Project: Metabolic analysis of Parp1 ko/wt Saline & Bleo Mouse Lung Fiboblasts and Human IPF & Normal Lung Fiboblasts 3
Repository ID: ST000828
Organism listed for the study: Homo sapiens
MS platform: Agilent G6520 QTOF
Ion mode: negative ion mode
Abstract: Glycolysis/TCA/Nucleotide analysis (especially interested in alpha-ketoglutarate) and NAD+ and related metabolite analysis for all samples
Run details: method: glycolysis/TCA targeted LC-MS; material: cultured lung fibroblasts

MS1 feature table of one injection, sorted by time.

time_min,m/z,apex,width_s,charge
7.46,593.976,7.4e2,24,-
7.46,265.150,5.9e2,5,-
7.47,1008.004,1.1e3,26,-
7.49,180.031,8.2e2,6,-
7.49,747.513,6.5e2,29,-
7.49,380.983,6.4e2,16,-
7.51,357.217,6.5e2,14,-
7.52,142.018,6.2e2,18,-
7.52,345.137,6.2e2,16,-
7.52,208.937,6.0e2,10,-
7.54,183.004,9.9e2,9,-
7.56,225.083,5.9e2,14,-
7.59,152.933,7.2e2,29,-
7.59,1080.007,6.4e2,132,-
7.61,170.042,8.6e2,30,-
7.61,469.941,7.1e2,10,-
7.61,994.029,7.1e2,62,-
7.61,387.017,6.9e2,7,-
7.61,417.072,6.9e2,29,-
7.61,201.034,6.2e2,21,-
7.61,282.253,5.8e2,31,-
7.62,116.971,1.6e3,134,-
7.62,208.071,1.3e3,60,-
7.64,173.117,1.1e3,32,-
7.64,294.068,8.4e2,7,-
7.67,242.176,8.2e2,10,-
7.67,271.083,6.7e2,18,-
7.67,242.011,6.1e2,18,-
7.69,339.028,6.5e2,8,-
7.69,265.147,6.1e2,18,-
7.71,344.094,7.7e2,15,-
7.71,1006.982,6.6e2,17,-
7.71,156.993,6.5e2,13,-
7.71,136.889,6.4e2,10,-
7.72,199.167,7.0e2,21,-
7.72,189.008,6.4e2,27,-
7.74,183.003,9.1e2,4,-
7.74,113.021,7.3e2,66,-
7.74,1034.988,6.5e2,45,-
7.74,268.154,6.5e2,16,-
